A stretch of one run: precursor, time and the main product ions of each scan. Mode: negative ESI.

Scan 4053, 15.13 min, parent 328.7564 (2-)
92.9279|78, 94.9250|100, 96.9221|14, 150.8867|7, 152.8837|23, 154.8808|8, 210.8422|3, 212.8392|4

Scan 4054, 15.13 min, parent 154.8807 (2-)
94.9250|100, 96.9221|51

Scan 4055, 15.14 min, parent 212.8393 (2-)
92.9279|25, 94.9250|100, 96.9221|25

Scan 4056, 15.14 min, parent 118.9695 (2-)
59.0133|100, 76.9585|2, 118.9695|18

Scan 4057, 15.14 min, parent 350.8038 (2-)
92.9279|100, 94.9250|69, 150.8867|15, 152.8837|23, 210.8424|7

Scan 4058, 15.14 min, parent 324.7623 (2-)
92.9279|100, 150.8867|19, 208.8453|4

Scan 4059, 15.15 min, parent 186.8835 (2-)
59.0133|5, 127.8702|20, 127.8738|5, 142.8937|100, 186.8836|16

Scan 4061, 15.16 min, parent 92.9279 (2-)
92.9279|100

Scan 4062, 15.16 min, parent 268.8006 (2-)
92.9279|100, 94.9250|67, 150.8866|5, 152.8837|8

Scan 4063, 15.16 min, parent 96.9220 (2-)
96.9221|100

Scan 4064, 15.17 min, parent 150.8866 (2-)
92.9279|100

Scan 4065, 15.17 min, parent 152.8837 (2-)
92.9279|52, 94.9250|100

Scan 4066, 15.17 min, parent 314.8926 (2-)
92.9279|100, 116.9725|5, 150.8867|4

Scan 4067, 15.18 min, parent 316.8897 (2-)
92.9279|51, 94.9250|100, 116.9725|5, 118.9696|3, 152.8837|5

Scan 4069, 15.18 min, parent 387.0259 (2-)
59.0133|61, 141.0170|100

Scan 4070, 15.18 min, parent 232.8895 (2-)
59.0133|20, 92.9279|100

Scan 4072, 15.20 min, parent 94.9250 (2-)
52.5113|1, 53.0670|1, 58.3137|1, 63.2209|1, 63.8673|1, 64.0752|1, 66.3790|1, 68.9147|1, 73.8429|1, 75.9517|1, 94.9250|100, 100.0854|1, 105.2714|1, 107.3413|1

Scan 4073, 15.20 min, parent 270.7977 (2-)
65.5932|9, 91.6333|47, 92.9281|54, 94.9249|100, 102.8016|9, 116.7004|10, 155.0904|10, 176.1389|9, 181.4113|9, 213.9425|10, 219.3565|9, 233.1084|9, 262.3951|10, 275.7842|9

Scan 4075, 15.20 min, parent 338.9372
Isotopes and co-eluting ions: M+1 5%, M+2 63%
92.9279|100, 116.9725|28

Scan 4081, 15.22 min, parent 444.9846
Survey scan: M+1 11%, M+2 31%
59.0133|6, 116.9725|100, 141.0170|14

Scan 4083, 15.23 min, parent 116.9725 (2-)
53.7979|3, 55.9069|2, 59.0133|100, 61.1020|2, 66.3411|2, 68.7571|2, 73.0291|4, 82.5888|2, 99.3724|2, 101.2209|3, 105.4779|2, 109.5671|2, 116.9725|6, 128.3095|3

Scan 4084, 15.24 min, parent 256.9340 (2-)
92.9279|100, 116.9725|12

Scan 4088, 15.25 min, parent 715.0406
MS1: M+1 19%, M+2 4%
59.0132|15, 141.0170|100, 223.0200|6

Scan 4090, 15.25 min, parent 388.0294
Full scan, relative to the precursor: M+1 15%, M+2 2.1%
59.0133|78, 60.0166|19, 141.0170|100, 142.0203|64

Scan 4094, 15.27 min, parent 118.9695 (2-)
59.0133|100, 76.9697|2, 118.9696|12

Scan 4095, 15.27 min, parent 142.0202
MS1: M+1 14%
59.0133|100, 60.0166|95

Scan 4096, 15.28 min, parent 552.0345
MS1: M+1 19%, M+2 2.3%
59.0133|27, 60.0166|4, 141.0170|100, 142.0203|39

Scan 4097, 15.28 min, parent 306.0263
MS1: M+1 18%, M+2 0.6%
59.0133|100, 60.0166|32, 141.0170|36, 142.0203|39

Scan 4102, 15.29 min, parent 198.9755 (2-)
59.0132|5, 116.9725|100

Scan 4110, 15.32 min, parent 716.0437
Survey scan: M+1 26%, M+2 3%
59.0132|16, 141.0169|100, 142.0202|29, 223.0199|5, 224.0233|3

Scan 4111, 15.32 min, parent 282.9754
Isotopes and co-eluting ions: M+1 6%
59.0133|12, 116.9726|3, 118.9695|100, 141.0171|4, 157.1347|3, 201.1245|23

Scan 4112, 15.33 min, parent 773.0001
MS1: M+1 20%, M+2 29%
59.0132|5, 116.9725|100, 141.0170|32, 198.9756|8, 223.0200|2, 280.9789|3

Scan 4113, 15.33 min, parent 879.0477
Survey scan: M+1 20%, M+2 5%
141.0170|100, 223.0200|12, 305.0231|4

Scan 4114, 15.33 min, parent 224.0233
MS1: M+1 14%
59.0133|100, 60.0166|50, 123.9021|8, 125.8998|6, 141.0170|12, 142.0203|24

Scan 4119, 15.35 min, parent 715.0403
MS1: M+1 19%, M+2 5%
59.0132|15, 141.0170|100, 223.0200|6

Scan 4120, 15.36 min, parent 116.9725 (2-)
59.0133|100, 73.0291|7, 116.9724|12

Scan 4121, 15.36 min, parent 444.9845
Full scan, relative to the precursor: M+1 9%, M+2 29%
59.0132|6, 116.9725|100, 141.0170|13

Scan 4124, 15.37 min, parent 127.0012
59.0133|100, 83.0500|2

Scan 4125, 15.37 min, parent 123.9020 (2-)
123.9021|100

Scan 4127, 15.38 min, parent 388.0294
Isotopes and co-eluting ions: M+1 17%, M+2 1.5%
59.0133|78, 60.0166|20, 141.0170|100, 142.0203|64

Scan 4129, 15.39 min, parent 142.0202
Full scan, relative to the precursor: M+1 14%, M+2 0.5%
59.0133|100, 60.0166|97

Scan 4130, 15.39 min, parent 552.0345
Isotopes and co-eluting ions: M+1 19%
59.0132|28, 60.0166|4, 141.0170|100, 142.0203|39

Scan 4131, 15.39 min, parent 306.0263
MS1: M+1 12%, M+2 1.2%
59.0133|100, 60.0166|31, 141.0170|40, 142.0203|37

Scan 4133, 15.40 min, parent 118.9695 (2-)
59.0133|100, 76.9697|7, 118.9695|14

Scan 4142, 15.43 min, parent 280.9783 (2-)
59.0133|11, 116.9725|100, 141.0170|4

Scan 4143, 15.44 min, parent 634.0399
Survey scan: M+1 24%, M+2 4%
59.0132|22, 60.0166|3, 141.0170|100, 142.0203|34, 223.0200|3

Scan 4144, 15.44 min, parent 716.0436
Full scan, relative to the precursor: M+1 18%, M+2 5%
59.0132|17, 141.0170|100, 142.0203|27, 223.0200|5, 224.0235|3

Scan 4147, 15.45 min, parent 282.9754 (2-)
59.0133|14, 116.9725|3, 118.9695|100, 141.0169|4, 201.1246|16

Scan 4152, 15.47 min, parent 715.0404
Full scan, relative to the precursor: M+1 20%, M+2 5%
59.0132|15, 141.0170|100, 223.0200|6

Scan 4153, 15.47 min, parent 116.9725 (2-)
59.0133|100, 73.0292|4, 104.2183|2, 116.9726|11, 133.3454|2

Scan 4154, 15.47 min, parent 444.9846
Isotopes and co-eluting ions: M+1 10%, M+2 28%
59.0132|7, 116.9725|100, 141.0170|14

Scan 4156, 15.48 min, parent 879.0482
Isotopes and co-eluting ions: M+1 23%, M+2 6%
141.0170|100, 223.0200|12, 305.0230|3

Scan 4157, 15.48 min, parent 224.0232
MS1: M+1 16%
59.0133|100, 60.0166|46, 123.9021|4, 125.8998|3, 141.0170|13, 142.0203|24

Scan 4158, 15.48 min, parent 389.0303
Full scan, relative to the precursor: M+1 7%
59.0133|80, 60.0166|8, 61.0175|17, 141.0170|100, 142.0203|21, 143.0211|53

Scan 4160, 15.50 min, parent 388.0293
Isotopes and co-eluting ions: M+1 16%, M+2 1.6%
59.0133|76, 60.0166|19, 141.0170|100, 142.0203|65

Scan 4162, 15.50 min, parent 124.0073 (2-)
64.9697|1, 79.9571|35, 106.9808|1, 124.0074|100

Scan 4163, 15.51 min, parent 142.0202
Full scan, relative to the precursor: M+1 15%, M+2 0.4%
59.0133|100, 60.0166|97

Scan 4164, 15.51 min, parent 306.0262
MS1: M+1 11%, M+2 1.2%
59.0133|100, 60.0166|33, 141.0170|42, 142.0203|40

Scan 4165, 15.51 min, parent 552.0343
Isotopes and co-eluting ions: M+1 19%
59.0133|27, 60.0166|4, 141.0170|100, 142.0203|37

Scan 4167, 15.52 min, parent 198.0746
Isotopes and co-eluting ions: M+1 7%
59.0133|3, 116.0717|100

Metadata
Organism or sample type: Mus musculus
Acquired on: Thermo Exactive Plus Orbitrap
Study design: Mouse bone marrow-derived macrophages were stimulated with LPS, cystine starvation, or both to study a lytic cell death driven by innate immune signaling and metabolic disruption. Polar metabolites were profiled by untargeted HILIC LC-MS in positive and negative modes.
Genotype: wild type
Material: bone marrow-derived macrophages
Time: 9 h
Method: HILIC, negative mode
Treatment: cystine starvation plus LPS
Project: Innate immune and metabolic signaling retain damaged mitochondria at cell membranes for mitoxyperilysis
